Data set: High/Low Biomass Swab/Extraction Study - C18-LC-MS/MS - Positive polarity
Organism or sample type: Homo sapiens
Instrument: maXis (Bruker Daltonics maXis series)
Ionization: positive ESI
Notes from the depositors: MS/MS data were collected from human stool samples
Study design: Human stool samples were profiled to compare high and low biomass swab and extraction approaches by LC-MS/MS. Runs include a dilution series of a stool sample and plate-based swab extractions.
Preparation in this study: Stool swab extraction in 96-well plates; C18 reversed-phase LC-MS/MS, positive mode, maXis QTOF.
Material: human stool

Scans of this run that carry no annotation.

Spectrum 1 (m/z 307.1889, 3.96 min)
307.1881 100
300.1736 25
298.1516 26
289.2081 25
289.1033 27
288.1227 38
276.1159 25
275.1422 26
273.1870 28
270.7836 27
270.2176 25
267.1347 26
255.1674 42
255.0891 25
249.0823 50
231.1357 26
213.0885 27
209.1597 27
209.0993 29
194.0787 27
191.1539 35
187.1062 26
176.1205 33
165.0649 46
163.1013 30
159.1242 36
155.1467 26
154.1354 31
146.0639 26
145.0564 25
137.0618 29
109.0718 29
97.0650 26
93.0719 27
91.0555 29
78.9874 38

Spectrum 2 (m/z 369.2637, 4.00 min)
369.2631 100
367.2713 14
367.2087 40
360.7080 13
352.2564 20
351.2508 38
351.2149 19
335.6776 14
299.1725 16
287.0891 13
277.2186 17
253.0697 16
252.1123 13
245.1248 17
244.0842 14
237.1718 13
237.0923 13
213.1575 15
212.1475 17
211.1425 13
209.1600 14
193.0141 15
189.1232 21
189.0921 16
179.1456 18
169.0429 19
168.1446 14
163.1207 18
161.1357 16
161.1043 15
149.1316 14
147.1227 29
135.1137 16
124.1177 13
93.0718 12
81.0774 13

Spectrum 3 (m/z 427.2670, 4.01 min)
427.2688 100
425.2496 18
425.2175 17
409.1905 11
408.2339 12
395.2401 16
393.2599 10
353.2217 10
332.2006 10
325.1361 17
323.1495 11
322.1424 11
310.1695 12
296.1745 10
293.1620 12
254.1113 19
253.1108 10
245.1370 13
222.1125 11
217.0717 11
203.1405 11
199.0685 10
191.1105 11
181.0923 10
179.1415 10
173.0786 11
172.1304 10
169.0507 11
167.1149 11
149.0939 16
141.0947 15
137.0573 14
133.0991 17
127.0761 16
119.0885 13
106.9335 12

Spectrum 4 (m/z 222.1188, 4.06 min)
222.1176 100
214.1285 9
213.1152 24
211.1092 9
211.0644 15
204.1055 11
202.1176 8
201.0929 9
195.0750 8
194.1450 14
192.0949 9
189.0484 8
181.0759 13
177.1059 8
174.9850 9
172.0700 8
169.0813 10
161.0648 12
153.0905 10
153.0462 9
151.0531 10
149.0112 9
144.0571 9
143.0495 9
141.0920 9
139.0121 9
132.0915 8
131.0048 12
125.0561 11
113.0949 10
94.9823 9

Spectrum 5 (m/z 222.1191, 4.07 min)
222.1184 100
213.1148 9
210.0806 9
209.0847 9
206.1513 8
205.1534 8
204.1011 17
203.1251 8
202.1063 7
201.0619 12
200.0694 7
194.1007 9
191.1537 11
191.0877 9
190.0607 9
185.1298 8
185.0990 14
185.0432 9
181.0830 8
178.1499 9
175.0876 10
172.0710 8
167.0863 8
165.0622 9
161.0673 20
152.0566 8
150.0626 10
149.1322 10
143.0827 12
132.0024 8
131.0857 7
131.0002 21
116.0080 10
109.0994 14
105.0705 8
84.0854 7

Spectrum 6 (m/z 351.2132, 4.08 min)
351.2150 100
349.1989 44
332.1382 6
331.1534 7
312.1643 6
292.1263 7
285.1760 7
281.1845 6
278.2234 13
277.2093 7
271.0973 6
251.1844 6
241.1973 8
231.2141 9
231.1254 7
225.1237 6
204.9427 6
204.1067 6
199.1449 6
199.1242 6
193.1217 7
183.0984 6
177.1237 8
177.0901 13
177.0001 6
175.1491 8
168.1158 6
165.0085 7
162.0871 6
147.1181 6
136.1219 8
121.1014 7
119.0882 7
117.0919 6
114.0934 12
109.0653 6

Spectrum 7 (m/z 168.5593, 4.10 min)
166.0589 14
157.0512 26
155.0056 4
151.0753 5
151.0287 7
149.9874 5
146.9760 5
141.9792 5
138.8201 5
137.0968 5
133.0154 7
130.9806 9
125.0585 4
124.9963 3
115.0100 14
112.9872 4
110.0104 4
109.1010 4
106.0386 6
105.0333 100
99.0819 6
98.0568 5
95.0522 7

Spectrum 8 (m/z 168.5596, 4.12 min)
167.0505 13
166.0570 38
158.0677 17
157.0522 50
153.0587 15
143.9953 15
141.1324 21
137.0432 20
133.1062 18
133.0179 73
131.0699 17
130.9789 15
125.9852 22
121.0294 14
116.9437 13
115.0066 36
113.0972 17
112.9957 20
111.0450 12
106.0343 13
105.0331 100
99.0447 15
85.1022 19
85.0655 20
81.0720 16

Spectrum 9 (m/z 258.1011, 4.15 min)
258.1033 100
249.1533 8
248.1093 11
241.1421 20
240.1337 20
237.0875 9
229.1090 8
228.0809 9
226.1005 8
224.1258 9
223.1773 8
223.0288 9
221.1030 9
219.1008 8
215.0254 9
197.1151 8
197.0830 11
197.0112 19
189.1128 13
183.1416 8
180.0792 9
177.0635 10
171.0676 8
164.0805 40
163.9149 10
163.0739 26
160.9909 17
160.9326 12
155.1071 15
133.0141 16
131.0062 11
115.0081 18
113.0189 8
112.9935 9
107.0053 9
105.0336 37

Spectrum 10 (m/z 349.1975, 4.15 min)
349.1995 100
347.1849 9
331.1849 7
311.2281 5
295.2168 8
285.0845 4
276.1084 5
275.1653 4
263.0872 7
252.1309 5
249.1564 4
241.1995 4
232.1403 4
223.1369 4
221.1457 6
216.0941 4
210.1587 4
209.1131 5
203.0715 5
196.1087 5
187.1481 5
180.0925 5
171.0974 7
163.0760 6
162.1379 4
159.0967 4
151.1119 4
146.1144 5
133.0999 4
123.0412 4
109.1030 4
109.0656 7
105.0319 5
101.0575 5
97.0984 5
93.0700 4

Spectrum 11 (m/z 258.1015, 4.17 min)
258.1021 100
241.1350 5
240.1274 5
239.1719 5
231.0421 2
221.0795 2
215.0213 8
211.0878 3
209.0656 5
208.0858 3
206.0860 6
200.9974 3
198.0141 4
197.0837 9
197.0123 5
191.0586 5
184.8029 3
179.0020 13
177.0670 6
173.0495 4
166.0601 6
165.0840 3
164.0779 11
163.0754 12
161.9927 2
160.9893 21
154.0770 2
153.0686 2
136.0628 2
117.0919 5
115.0038 3
106.0386 4
105.0330 14
103.0728 3
97.0651 5

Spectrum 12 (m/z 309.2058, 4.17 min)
309.2013 65
307.1894 58
293.2059 100
293.1402 45
292.1948 42
291.1962 97
287.1427 48
275.2038 53
257.1903 33
251.0945 38
233.1169 35
227.1570 40
223.1744 36
222.1183 34
211.0742 42
205.1212 67
193.1216 32
183.1202 46
174.1289 33
171.1042 36
169.1204 42
164.0779 36
163.0830 35
160.9912 54
160.0838 35
155.1007 38
149.0947 34
135.1199 40
125.1364 32
119.0814 59
99.0813 36
99.0457 70
97.1020 34
91.0548 46
83.0531 35
78.0976 35

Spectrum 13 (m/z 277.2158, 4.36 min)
277.2124 100
273.0985 41
259.1307 36
258.1396 38
250.2375 36
248.1190 48
242.0931 34
236.0953 37
234.1138 39
231.0847 47
218.0894 51
210.1015 39
207.1477 45
206.0747 36
197.1277 46
194.1095 51
193.1246 46
193.0611 34
187.0532 35
183.0962 39
177.1243 36
163.1145 39
161.1321 41
161.0974 41
158.1154 41
157.0883 39
143.0879 35
142.0884 38
135.1171 41
133.1014 50
128.0310 38
125.0186 35
123.1180 46
123.0797 49
99.0809 38
95.0853 36

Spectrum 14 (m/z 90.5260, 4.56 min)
89.0182 31
88.0217 86
85.5192 75
79.8256 8
79.7741 11
79.5505 10
79.0176 100

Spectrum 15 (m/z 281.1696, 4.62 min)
268.1110 17
265.1391 16
264.1767 33
253.1235 19
240.1109 17
229.0883 19
225.1512 17
225.0877 41
223.1361 19
213.0937 26
211.0749 100
208.1377 25
199.0721 23
197.0621 17
195.1136 16
193.0668 16
192.0266 16
187.1095 43
181.0867 17
177.1581 16
173.0924 17
172.1279 16
171.1126 18
163.0737 16
147.0796 34
137.0620 18
133.1038 19
133.0644 89
132.0873 17
131.0906 20
121.0667 17
117.0725 19
112.9388 21
111.0787 19
107.0481 48
95.0853 21

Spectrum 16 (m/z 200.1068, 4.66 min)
200.1069 100
198.0571 13
196.0755 15
187.0694 20
185.0598 25
184.0308 21
183.1714 15
182.9535 12
182.0994 19
181.1607 20
181.1214 38
181.0988 19
180.1007 20
178.0601 19
176.9819 15
170.0785 18
169.0481 10
167.0763 14
166.0833 15
164.1468 17
163.1463 35
162.1001 19
153.0982 14
142.0504 15
139.0710 20
137.1318 10
130.0614 13
121.0929 17
117.0878 16
115.0764 19
109.1010 13
109.0512 10
108.0478 18
107.0723 14
105.0687 18
97.0632 15

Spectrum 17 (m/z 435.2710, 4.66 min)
435.2709 100
433.2549 22
429.1879 10
419.2985 9
416.2436 12
414.1724 8
399.2439 7
363.2097 8
347.1549 11
319.1909 10
303.0536 7
297.1709 8
291.1592 7
279.2046 7
275.1479 8
269.1814 9
268.1328 8
252.1659 8
249.1849 8
245.1296 8
243.1087 8
243.0591 9
234.0742 8
233.0775 10
229.1406 10
227.1282 11
220.1287 8
209.0507 10
193.1301 7
188.0824 8
174.1369 7
133.0968 11
121.0360 7
115.0722 8
109.1031 9
105.0311 7

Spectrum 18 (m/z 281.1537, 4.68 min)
279.1409 48
270.0905 39
263.1015 40
258.0819 63
253.1278 34
249.1158 43
246.9928 37
240.0833 37
230.0883 35
213.0897 46
211.0747 100
207.0805 48
199.0743 48
197.0612 48
187.1129 71
187.0694 35
183.1015 52
175.0853 48
171.1169 58
161.0059 39
151.0730 37
149.1340 34
147.0792 42
147.0397 38
143.1044 57
139.1484 37
135.1175 46
135.0836 35
133.0661 40
132.0552 36
123.0427 60
119.0885 57
117.0692 40
108.0518 34
107.0491 60
99.0794 59

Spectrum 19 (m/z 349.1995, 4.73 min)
349.1958 100
347.6501 17
347.1818 37
333.2075 28
331.2035 17
319.6919 19
315.2321 18
315.1769 18
313.1950 16
287.2036 16
278.2413 27
274.0915 16
263.1951 19
263.0757 19
262.1285 18
256.1851 16
209.1628 19
203.1312 18
197.0833 17
189.1151 41
187.1483 17
181.0973 17
173.1414 19
173.1154 21
165.0590 24
153.0884 36
149.0581 33
141.0900 18
125.0253 23
123.0413 20
115.0786 19
109.1031 17
107.0857 18
105.0358 17
95.0872 19
93.0739 20

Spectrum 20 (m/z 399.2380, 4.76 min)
399.2343 100
397.2564 30
383.2498 37
381.2523 39
380.3195 23
361.2362 41
356.1235 24
343.1717 25
314.1423 22
297.1813 35
287.0621 23
263.0822 24
261.1059 25
245.0719 24
245.0501 24
230.0944 34
228.1263 22
227.1276 44
223.1284 23
222.1985 26
209.1226 32
205.1111 25
191.1106 36
191.0744 26
187.1565 22
173.1222 27
165.0728 24
158.0753 24
153.1278 34
151.1048 24
145.1021 23
136.1116 24
135.1137 22
125.0586 24
119.0820 29
99.0438 26

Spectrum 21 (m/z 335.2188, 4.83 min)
335.2193 100
333.2062 17
330.6696 18
326.6795 17
317.2045 28
316.2248 20
316.1946 17
295.1318 17
283.0876 18
281.1541 22
279.2361 21
278.1651 17
272.0841 17
271.1536 20
267.1904 24
247.1023 20
243.1305 17
233.1140 18
229.0912 17
227.1723 19
227.1004 18
216.9985 22
211.0842 21
209.1221 17
206.1204 19
195.1246 29
185.1194 18
177.1275 17
171.0990 24
160.7966 24
159.1395 17
130.0841 19
124.0779 17
115.0737 20
111.0389 17
105.0313 28

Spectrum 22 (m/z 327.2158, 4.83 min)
327.2125 85
311.2234 53
309.2077 99
303.1645 60
293.2096 66
291.1931 53
290.1729 72
289.1801 82
289.1335 52
287.1127 59
280.1649 69
275.2026 76
247.2492 55
224.1082 61
219.1789 56
203.1305 58
193.1237 76
189.1118 54
186.1325 61
183.1365 51
183.0746 69
181.1226 91
165.1300 74
159.0843 79
147.1233 68
143.1130 63
135.0560 52
133.0616 59
119.0842 58
113.0958 62
111.0451 53
109.1023 99
109.0637 78
106.0349 54
95.0853 72
85.0656 100

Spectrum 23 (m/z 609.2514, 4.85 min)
609.2511 100
607.3481 24
607.3104 18
576.3439 14
558.2082 15
550.2404 18
549.2252 37
489.2032 20
479.1792 15
456.4160 16
434.2274 15
419.3674 14
392.1148 15
365.1930 14
365.1379 55
353.1990 16
340.2680 17
337.1056 34
319.1931 19
305.0677 16
298.1621 18
293.1686 29
291.1948 14
287.1596 20
285.0611 17
281.1039 15
274.1868 17
257.1883 14
231.1449 18
227.1403 24
212.1204 14
171.1015 16
159.0742 16
136.0929 16
123.0832 14
95.0848 15

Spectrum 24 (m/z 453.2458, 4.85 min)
453.2463 100
451.3754 9
451.2604 42
451.2040 14
437.2528 15
435.1725 10
388.1864 11
378.1124 10
366.2341 13
363.1890 13
359.1951 11
332.0699 9
328.1830 12
323.1860 10
320.1398 10
281.1672 11
277.0916 9
267.1233 10
265.1370 10
264.1667 10
255.0914 10
238.1126 10
229.8289 11
227.1266 22
215.1425 9
208.2034 9
205.1565 10
197.1571 11
197.0622 10
189.1089 17
161.1244 10
141.0901 10
126.0990 10
119.0915 10
109.0998 14
108.0506 9

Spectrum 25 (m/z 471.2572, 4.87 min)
469.1411 67
453.2481 59
451.2730 40
415.2654 27
414.2855 27
391.2610 29
323.2187 28
318.1579 28
312.1227 29
307.1583 35
299.1551 31
284.1723 34
275.2018 27
269.1387 40
262.1189 30
261.1134 71
245.1394 100
235.1765 38
232.1284 31
228.1376 43
227.1286 78
226.1172 33
217.1188 30
209.1369 28
191.1788 44
189.1718 29
184.0496 32
179.1034 28
167.1071 35
165.0497 28
163.1081 33
149.0636 32
144.1170 30
143.1306 30
141.0875 31
105.0700 38

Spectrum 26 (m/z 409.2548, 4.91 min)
409.2581 100
407.2329 30
393.2690 11
393.2195 12
389.2577 13
389.2325 8
373.2990 11
369.1902 9
369.1313 10
368.1884 8
365.7091 11
356.2319 8
350.2098 9
333.1723 11
333.1285 10
332.7440 8
332.0154 10
321.0866 8
295.2169 8
267.1186 8
261.1185 9
255.1326 9
228.1470 9
227.0983 9
223.1319 10
211.1324 14
201.1044 10
193.1603 9
191.1044 9
169.0066 9
163.1115 9
163.0733 8
143.1115 9
107.0506 12
97.0651 8
85.0270 9

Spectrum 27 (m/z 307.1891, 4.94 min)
307.1864 100
305.2100 27
305.1571 31
291.1911 67
290.1839 27
289.1773 78
285.1315 32
280.1379 42
278.1581 31
271.1689 34
264.1084 31
259.1190 37
255.0944 42
252.8196 29
247.1531 55
241.0884 32
235.1276 27
235.0768 34
233.1521 48
231.0874 26
194.1120 31
191.1484 27
177.1458 26
177.0928 29
173.0977 27
167.1044 27
163.0768 47
162.0645 33
161.0612 42
145.1067 50
145.0852 27
139.1107 26
137.0594 37
135.0805 41
120.0820 27
107.0556 30

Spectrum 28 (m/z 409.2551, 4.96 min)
409.2563 100
407.2397 13
400.1514 8
395.2469 8
392.1226 9
391.2458 19
389.8307 9
389.2264 8
385.1948 9
369.1338 15
350.8340 10
343.2082 8
329.2499 8
321.2292 8
318.2075 8
306.2112 8
306.1694 8
299.1722 9
291.1353 9
287.1427 11
286.1396 8
281.1738 8
280.1513 8
269.1404 8
268.1725 9
265.1466 9
249.1376 8
224.1020 8
210.1241 9
195.1272 9
177.1141 8
153.1350 8
151.0948 8
123.0743 8
107.0486 11
101.0702 8

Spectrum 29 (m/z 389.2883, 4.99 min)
372.2828 68
371.2813 99
370.1826 49
354.2692 58
353.2706 86
349.2866 44
339.1467 40
336.1947 40
333.1779 41
308.2045 42
280.2359 60
279.2252 61
279.1904 40
277.2261 74
277.1723 70
276.1425 41
261.1571 59
255.1072 44
247.0802 41
243.1210 42
240.0524 46
239.0953 43
231.2265 41
223.1328 69
187.0448 47
179.1719 54
173.1175 100
167.1431 46
163.1471 42
163.1091 40
161.1320 48
139.1143 59
113.0963 44
109.1010 48
99.0799 67
93.0692 71

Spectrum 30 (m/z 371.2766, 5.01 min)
371.2777 100
369.2551 18
354.1936 15
352.2508 16
351.2542 17
342.7113 15
337.1986 14
332.6957 15
315.1119 16
313.1316 13
312.1578 14
295.2253 15
290.1118 14
287.2135 16
280.2349 13
278.2177 18
277.2144 18
265.2115 14
261.1283 13
259.1529 13
249.0436 14
231.0562 14
229.1450 35
227.1257 24
179.1627 19
177.1273 20
175.1484 13
173.1192 20
165.1263 21
155.1073 13
146.9351 14
133.1036 18
121.1007 14
119.0515 15
109.1001 40
107.0845 14

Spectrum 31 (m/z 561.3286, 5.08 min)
561.3354 100
559.3207 46
559.2736 30
543.3178 68
526.3096 26
415.2364 30
401.2186 57
389.2348 27
387.2495 28
384.2047 29
373.2211 31
369.2283 42
367.1797 34
355.2110 37
352.2233 29
351.2223 24
351.1933 36
341.1492 36
339.1362 24
337.2021 27
332.1850 25
294.2139 24
293.0998 30
279.1525 35
245.1974 23
240.1513 26
233.1527 34
227.1269 54
213.1089 35
189.1154 27
171.1001 38
169.0878 32
151.0829 23
125.0989 25
111.0793 24
92.0468 29

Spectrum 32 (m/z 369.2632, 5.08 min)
353.2700 61
352.2617 44
351.2578 100
350.1757 63
325.2367 33
317.1768 34
315.2323 57
311.1719 42
294.0980 36
292.1509 34
281.2529 33
277.2194 34
269.1681 49
253.1489 34
240.1359 39
229.1404 52
227.0586 50
200.0067 33
197.1148 32
197.0178 34
183.1759 49
181.1189 32
179.1443 55
177.1266 34
175.0960 32
168.1086 33
165.1326 44
155.1048 45
149.0953 44
141.0901 65
131.0904 42
125.0943 32
123.1142 44
107.0856 32
105.0708 67
97.1181 42

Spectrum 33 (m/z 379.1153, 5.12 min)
379.1158 100
377.2212 9
377.2000 7
377.1490 9
369.1927 8
361.2404 8
353.1281 7
351.6501 7
345.2087 8
342.1888 10
319.1304 7
315.2354 8
311.1715 8
291.2032 7
291.1625 9
280.1514 7
267.1594 8
244.1171 7
235.1339 13
233.0714 10
231.2145 8
223.1745 8
222.1420 7
218.1039 8
195.1343 7
194.1647 8
192.0821 8
188.0686 8
179.1068 7
173.1003 8
169.1230 7
160.0939 7
139.1131 7
122.1036 8
111.1170 7
105.0320 12

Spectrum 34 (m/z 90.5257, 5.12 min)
90.5251 100
88.0241 74
86.9982 12
79.5202 27
79.0180 51
76.5208 38

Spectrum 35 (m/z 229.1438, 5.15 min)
226.1037 35
221.0234 35
219.1181 40
217.0687 45
216.1119 43
215.0289 27
211.1689 35
211.0931 35
210.1531 65
208.0830 60
206.0775 31
197.0065 31
196.1312 37
196.0616 49
193.1604 29
188.0932 51
187.0069 34
182.9159 30
176.1524 35
176.1049 44
168.0852 35
159.0366 32
157.0471 39
155.1075 37
153.1253 39
151.1487 40
151.0363 32
150.0656 39
149.0591 60
141.1230 26
138.0997 32
127.1170 32
109.1008 100
98.1100 40
95.0891 47
81.0702 47

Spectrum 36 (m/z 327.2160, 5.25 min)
311.2072 66
309.2397 78
309.2088 99
307.1446 54
295.2325 91
293.2152 72
291.2238 61
290.2237 55
288.1579 55
248.2161 59
222.1244 51
219.0799 63
217.1918 84
211.1379 57
204.1101 71
199.0854 50
190.0014 62
181.0840 57
177.1328 66
175.0985 50
153.0958 84
151.1114 70
147.1159 94
145.1045 61
141.0924 53
135.1155 54
133.1014 52
129.1040 52
121.1003 81
121.0645 50
109.1011 80
100.9384 49
99.0826 100
95.0465 74
93.0720 50
91.0537 95

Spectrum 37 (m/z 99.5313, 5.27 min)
97.0272 100
88.0249 61
87.0075 61

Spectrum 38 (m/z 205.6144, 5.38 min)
204.0875 22
203.1201 24
202.1007 29
199.0602 48
196.0423 26
195.1136 100
195.0220 23
194.1046 23
193.0391 24
188.9041 23
185.1006 32
183.0798 34
177.0773 22
176.0997 25
173.1022 23
170.1019 39
164.0730 34
161.9990 23
161.0610 39
157.0198 23
152.0595 23
149.0880 26
147.1064 25
145.0376 22
131.9776 25
130.0887 33
124.9920 22
118.9801 26
118.0019 23
97.9900 25

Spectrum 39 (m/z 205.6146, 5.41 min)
202.1069 23
195.1093 39
195.0719 19
195.0108 23
194.1065 100
194.0818 20
189.1145 23
185.1053 65
182.1048 27
178.0787 21
177.1090 30
176.0971 18
175.0880 22
167.0893 17
161.0640 19
159.0743 20
157.0696 19
154.8054 17
153.0245 19
152.0624 23
152.0423 19
143.0522 19
139.1203 21
129.0521 20
119.0885 22
118.0839 20
117.0363 23
116.0661 22
109.1033 23
99.0458 18
95.0504 19

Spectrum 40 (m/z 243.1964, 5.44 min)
243.1931 100
241.0916 47
238.8802 34
238.0359 36
228.0300 26
226.1814 32
225.1852 47
225.1540 42
209.0276 26
207.1748 31
198.8160 45
198.1942 38
197.1943 40
194.1066 23
193.2046 47
189.1663 43
186.0591 31
180.1807 38
179.1707 31
173.0785 47
167.0994 36
165.0446 40
161.0967 40
158.8260 23
155.0721 37
149.0967 40
146.9881 28
127.1073 47
123.1163 46
121.1081 64
111.1163 38
109.1031 35
105.0748 38
101.0622 33
99.0801 64
97.0984 26
